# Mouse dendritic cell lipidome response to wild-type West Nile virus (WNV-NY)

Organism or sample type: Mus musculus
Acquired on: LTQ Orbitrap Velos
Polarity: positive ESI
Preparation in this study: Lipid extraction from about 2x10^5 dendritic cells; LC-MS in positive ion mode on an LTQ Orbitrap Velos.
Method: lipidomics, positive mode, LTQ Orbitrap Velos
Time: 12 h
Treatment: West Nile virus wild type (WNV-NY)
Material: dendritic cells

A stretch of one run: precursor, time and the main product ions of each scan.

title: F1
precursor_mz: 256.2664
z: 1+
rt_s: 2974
mass_to_charge: [158.1130,180.1362,184.1053,196.1769,199.0889,201.1448,214.1736,221.2066,238.1779,256.2624]
intensity: [19,20,15,15,15,18,26,54,100,94]

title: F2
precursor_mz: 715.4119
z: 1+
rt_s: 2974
mass_to_charge: [547.2219,603.2856,659.3481,715.4117]
intensity: [15,100,91,96]

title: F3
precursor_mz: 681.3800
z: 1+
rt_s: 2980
mass_to_charge: [285.2260,475.3356,621.7153,622.3769,623.4189,645.6424,646.4211,650.9360,663.5756,672.7963]
intensity: [3,5,16,100,5,4,5,4,10,8]

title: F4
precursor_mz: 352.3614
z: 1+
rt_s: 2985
mass_to_charge: [88.0806,184.1564,212.1517,226.2037,240.2026,247.2559,254.2530,268.2847,296.2703,335.3304]
intensity: [100,34,37,41,36,54,40,33,38,86]

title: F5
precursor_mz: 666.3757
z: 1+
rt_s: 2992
mass_to_charge: [223.0540,271.2083,279.1171,335.1805,433.1578,453.1273,509.1904,565.2534,621.3165]
intensity: [3,7,9,11,4,7,40,17,100]

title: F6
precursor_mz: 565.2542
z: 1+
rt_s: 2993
mass_to_charge: [215.1465,241.1628,271.2027,279.0828,335.1541,453.0921,509.1719,509.8540]
intensity: [4,4,11,5,17,7,100,3]

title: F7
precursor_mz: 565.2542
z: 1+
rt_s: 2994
mass_to_charge: [215.1427,241.1850,271.2057,279.0696,335.1236,453.1377,509.1851]
intensity: [3,4,10,6,16,7,100]

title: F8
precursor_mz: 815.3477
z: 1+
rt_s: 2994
mass_to_charge: [116.9693,163.1135,184.0753,185.0798,195.0381,219.1763,233.1560,339.3290,340.3327]
intensity: [31,4,37,3,100,19,24,12,3]

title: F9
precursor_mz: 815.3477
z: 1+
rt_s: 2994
mass_to_charge: [184.0087,194.9715,219.1152,339.3636,556.2508,612.4276,770.5815,780.4734,797.6494,798.5375]
intensity: [6,100,12,8,45,28,9,22,18,10]

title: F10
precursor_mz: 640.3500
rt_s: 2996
mass_to_charge: [387.1960,388.1984,416.2890,433.1594,434.1610,509.1732,527.1918,528.2001,583.2537,584.2607]
intensity: [9,8,5,15,15,5,9,20,21,100]

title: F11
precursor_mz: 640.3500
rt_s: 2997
mass_to_charge: [433.1539,434.1691,528.3440,577.6515,583.2352,584.3237,585.2920,605.5751,622.1893,623.3605]
intensity: [7,7,5,6,24,72,5,5,10,100]

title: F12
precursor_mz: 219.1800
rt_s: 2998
mass_to_charge: [135.0547,141.0111,149.0705,159.0954,163.1192,173.1069,175.1919,178.0012,201.1617,203.1492]
intensity: [24,100,32,8,19,7,5,8,43,26]

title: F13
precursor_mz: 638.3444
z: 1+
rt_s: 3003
mass_to_charge: [110.8957,393.0867,453.1124,525.1881,526.1872,552.8362,581.2487,582.2521,604.0986,616.3347]
intensity: [3,9,5,7,27,4,13,100,4,4]

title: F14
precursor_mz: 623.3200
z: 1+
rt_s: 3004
mass_to_charge: [147.1184,148.1219,245.0000,295.1132,377.0964,378.0984,433.1588,434.1620,435.1647,623.3241]
intensity: [3,1,2,1,2,2,11,21,10,100]

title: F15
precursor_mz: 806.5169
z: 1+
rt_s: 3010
mass_to_charge: [152.0083,184.0753,195.0382,219.1765,241.1588,370.1777,588.3470,806.5159]
intensity: [5,14,1,4,3,18,15,100]

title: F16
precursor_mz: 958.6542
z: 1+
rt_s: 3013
mass_to_charge: [442.7675,481.4443,576.7164,621.5043,658.5695,694.3403,696.7101,900.7252,902.6125,941.7500]
intensity: [45,26,30,76,26,41,33,47,100,46]

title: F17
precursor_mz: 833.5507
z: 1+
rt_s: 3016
mass_to_charge: [107.0504,163.1135,184.0754,213.0933,219.1767,380.1855,486.2286,498.2290,546.2659,592.2717]
intensity: [61,100,8,13,83,12,26,21,6,19]

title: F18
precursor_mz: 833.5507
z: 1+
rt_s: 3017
mass_to_charge: [592.2355,647.1775,648.2726,704.2867]
intensity: [100,6,91,35]

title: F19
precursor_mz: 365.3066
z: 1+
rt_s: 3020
mass_to_charge: [111.1348,137.1014,263.3057,267.2525,281.1482,297.2275,319.2582,329.3937,347.3312,348.3795]
intensity: [5,6,7,8,6,11,5,16,100,28]

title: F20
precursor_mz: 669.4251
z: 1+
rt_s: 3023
mass_to_charge: [117.0927,175.1344,455.1340,499.2480,510.1871,511.1966,512.2005,568.2596,623.3242,624.3260]
intensity: [9,5,8,5,6,19,21,10,16,100]

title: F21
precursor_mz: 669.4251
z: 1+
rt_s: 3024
mass_to_charge: [613.3044,623.3065,624.3546,651.2445,652.4039]
intensity: [5,22,100,3,13]

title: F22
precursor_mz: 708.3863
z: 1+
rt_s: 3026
mass_to_charge: [184.0753,185.0794,186.0800,279.1163,495.2694,509.1895,551.3339,565.2516,607.3972,621.3152]
intensity: [100,23,9,8,22,26,33,8,20,69]

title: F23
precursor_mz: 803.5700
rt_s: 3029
mass_to_charge: [203.1742,204.1939,219.1324,220.1696,221.2093,562.2657,729.6088,730.4966,785.1356,786.3883]
intensity: [7,5,100,81,19,6,7,14,8,55]

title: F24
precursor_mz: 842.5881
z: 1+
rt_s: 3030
mass_to_charge: [339.3763,587.9551,622.2065,657.5237,757.5941,807.7161,821.1763,824.4922,825.5433,842.5818]
intensity: [41,22,36,24,47,30,21,100,57,74]

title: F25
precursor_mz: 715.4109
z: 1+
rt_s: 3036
mass_to_charge: [547.2220,603.2857,659.3481,715.4118]
intensity: [8,57,23,100]

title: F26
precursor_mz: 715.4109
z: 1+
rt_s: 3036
mass_to_charge: [603.3121,659.3652,660.2953]
intensity: [13,100,5]

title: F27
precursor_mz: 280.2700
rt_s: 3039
mass_to_charge: [95.0866,109.1024,114.0926,123.1182,149.1340,151.1497,165.1655,245.2291,263.2397,280.2666]
intensity: [12,12,8,10,7,7,9,50,73,100]

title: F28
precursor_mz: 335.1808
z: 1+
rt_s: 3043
mass_to_charge: [159.0823,213.1662,215.1454,223.0544,243.1771,271.2088,279.1175,283.1488,295.1493,335.1808]
intensity: [2,2,4,6,13,11,11,3,7,100]

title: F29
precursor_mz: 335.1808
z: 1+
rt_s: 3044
mass_to_charge: [205.0066,213.1225,215.1855,223.0401,243.1755,271.2058,277.1259,279.0962,281.0955,317.3827]
intensity: [6,9,9,26,48,43,10,100,7,6]

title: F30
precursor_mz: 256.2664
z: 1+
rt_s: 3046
mass_to_charge: [154.0434,177.9437,196.1202,202.2050,210.2143,214.2108,224.2587,228.2761,239.2859,241.2946]
intensity: [25,27,33,60,26,100,55,25,31,67]

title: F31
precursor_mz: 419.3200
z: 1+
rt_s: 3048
mass_to_charge: [85.0716,127.0471,261.0864,275.1028,289.2060,293.1575,307.0370,337.1605,362.1974,363.0824]
intensity: [29,79,16,100,14,28,11,12,25,80]

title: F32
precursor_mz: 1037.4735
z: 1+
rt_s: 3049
mass_to_charge: [417.4304,483.4384,621.4406,805.3533,842.6202,871.7955,895.8756,986.7476,993.8677,1019.5348]
intensity: [69,34,70,44,49,49,37,86,41,100]

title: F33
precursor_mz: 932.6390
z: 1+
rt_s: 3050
mass_to_charge: [311.3669,547.5840,621.4067,651.6705,661.6410,675.8184,713.1893,726.6096,834.3235,915.6666]
intensity: [28,23,51,43,42,24,41,25,55,100]

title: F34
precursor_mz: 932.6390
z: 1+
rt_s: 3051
mass_to_charge: [287.0581,621.3221,627.7052,635.5718,731.4521,757.6112,771.5026,900.6233,908.7594,915.3444]
intensity: [24,31,47,37,20,41,49,71,24,100]

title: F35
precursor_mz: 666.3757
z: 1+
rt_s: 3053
mass_to_charge: [223.0540,271.2084,279.1173,335.1805,433.1580,453.1279,509.1904,565.2538,621.3167]
intensity: [3,7,9,11,5,6,38,15,100]

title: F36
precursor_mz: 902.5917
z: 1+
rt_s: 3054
mass_to_charge: [382.2774,603.6270,605.4913,621.3521,629.6730,631.7739,684.4355,696.4670,838.7917,884.7832]
intensity: [16,63,17,100,23,18,17,17,22,36]

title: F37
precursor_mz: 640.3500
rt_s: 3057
mass_to_charge: [388.2358,433.1292,434.2096,583.3754,584.2714,622.5529,623.3915,624.3693]
intensity: [5,7,8,12,30,14,100,4]

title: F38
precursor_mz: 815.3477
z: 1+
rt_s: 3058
mass_to_charge: [116.9693,184.0753,185.0785,195.0382,219.1766,233.1561]
intensity: [31,79,8,100,43,36]

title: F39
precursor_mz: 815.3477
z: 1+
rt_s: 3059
mass_to_charge: [184.1075,195.0322,219.1461,233.1312,630.6013,724.5245,759.5463,780.5305,797.7991]
intensity: [13,100,34,24,5,6,4,46,5]

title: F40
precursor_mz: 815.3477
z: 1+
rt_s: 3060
mass_to_charge: [184.0482,194.9555,219.1052,233.1046,596.4238,630.6174,724.3721,780.5306,797.6713]
intensity: [14,100,33,26,4,5,7,45,7]

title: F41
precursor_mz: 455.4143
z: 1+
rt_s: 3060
mass_to_charge: [117.0378,223.0540,224.0574,225.0598,241.0651,242.0687,243.0700,281.1249,398.0651,399.0697]
intensity: [33,98,100,89,30,34,34,15,25,96]

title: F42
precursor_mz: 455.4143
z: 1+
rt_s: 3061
mass_to_charge: [223.1234,224.0222,225.0520,383.3767,398.1717,399.0930,400.1432,437.4100,438.4076]
intensity: [6,5,4,4,9,42,3,100,5]

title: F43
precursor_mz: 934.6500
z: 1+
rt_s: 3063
mass_to_charge: [283.1724,548.5773,622.3087,663.7684,677.6331,749.5360,831.4878,878.6709,917.1759,917.8031]
intensity: [61,52,49,75,50,57,60,73,100,88]

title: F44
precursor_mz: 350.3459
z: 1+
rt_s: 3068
mass_to_charge: [86.0812,226.1956,247.2552,252.1433,265.2630,266.2753,294.2157,315.3302,332.3390,333.3290]
intensity: [100,3,13,5,11,6,4,11,6,38]

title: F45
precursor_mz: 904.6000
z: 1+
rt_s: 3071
mass_to_charge: [604.5693,605.6013,631.4136,659.5623,771.4600,844.1865,846.6417,886.3947,887.3685,896.2842]
intensity: [49,100,38,42,68,29,30,32,39,45]

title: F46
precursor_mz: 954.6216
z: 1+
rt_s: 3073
mass_to_charge: [334.1830,674.6693,733.6575,811.5201,869.6289,891.7246,898.4652,899.6498,936.6437,937.5115]
intensity: [16,15,15,35,19,16,22,22,17,100]

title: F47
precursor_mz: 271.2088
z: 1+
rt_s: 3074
mass_to_charge: [117.1453,121.1587,145.1747,158.1713,159.1034,173.1582,199.1888,215.1065,253.2809]
intensity: [3,7,3,9,39,3,6,100,9]

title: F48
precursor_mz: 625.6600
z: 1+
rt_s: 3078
mass_to_charge: [312.3192,313.3200,314.3145,339.3385,419.1585,513.3112,568.3182,569.3281]
intensity: [50,100,53,3,3,3,4,14]

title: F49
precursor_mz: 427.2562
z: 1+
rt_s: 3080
mass_to_charge: [197.0137,210.9930,213.0087,229.0038,265.0770,279.0930,281.0721,295.0881,297.0674,427.2558]
intensity: [7,6,6,16,14,11,12,6,7,100]

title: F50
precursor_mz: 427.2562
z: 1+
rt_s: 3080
mass_to_charge: [164.9408,178.9644,194.9606,247.0040,261.0331,263.0115,277.0214,329.0685,345.1358,347.0745]
intensity: [5,57,10,90,91,10,5,100,7,5]

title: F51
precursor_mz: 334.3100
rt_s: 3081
mass_to_charge: [110.0619,218.1849,223.0516,329.9862,334.3116]
intensity: [1,1,1,1,100]

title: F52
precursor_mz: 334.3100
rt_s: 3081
mass_to_charge: [223.1248,240.2589,243.2084,255.3133,277.2915,279.1755,283.3531,291.1565,293.7734,317.1747]
intensity: [28,7,32,8,37,100,10,11,7,20]

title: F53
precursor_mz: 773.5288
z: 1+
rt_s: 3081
mass_to_charge: [125.0009,184.0753,185.0791,191.1453,219.1765,773.5256]
intensity: [4,100,13,4,11,7]

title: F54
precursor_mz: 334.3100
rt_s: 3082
mass_to_charge: [110.0295,151.1280,223.1800,243.2128,271.2719,277.1783,279.1440,291.2110,316.3173,317.1769]
intensity: [11,9,24,20,14,26,100,13,33,18]

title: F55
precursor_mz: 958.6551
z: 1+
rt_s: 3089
mass_to_charge: [621.4349,648.0042,648.8304,678.2648,693.5118,808.4169,867.6396,923.8484,940.3741,941.6654]
intensity: [100,15,11,16,14,13,10,19,14,41]

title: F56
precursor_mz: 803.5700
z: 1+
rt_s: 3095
mass_to_charge: [132.0922,177.1632,184.0760,219.1766,220.1798,221.1828,294.7215,538.7557,562.6958,700.6448]
intensity: [6,7,19,100,66,15,6,7,7,7]

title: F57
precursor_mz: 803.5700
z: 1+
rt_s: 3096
mass_to_charge: [203.1225,204.1337,219.1356,220.1417,221.1434,562.3802,729.5299,730.4487,785.5970,786.5214]
intensity: [12,6,100,98,23,3,7,17,15,48]

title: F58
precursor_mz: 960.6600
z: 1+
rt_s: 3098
mass_to_charge: [340.4222,341.2235,544.7297,621.4647,622.5900,623.4521,903.1801,928.7809,942.6287,943.8278]
intensity: [100,6,6,37,35,32,7,9,10,11]

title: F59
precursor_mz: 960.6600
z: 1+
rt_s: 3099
mass_to_charge: [340.3787,621.4488,622.4049,623.3993,790.7125,858.7365,893.8101,928.7944,942.6384,943.6956]
intensity: [100,96,65,49,11,9,9,9,9,20]

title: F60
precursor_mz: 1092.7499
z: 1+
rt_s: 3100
mass_to_charge: [301.3228,423.4902,623.6194,645.8027,714.0118,721.3718,885.6385,960.0095,962.9548,1060.4553]
intensity: [63,78,64,89,71,57,100,76,67,89]
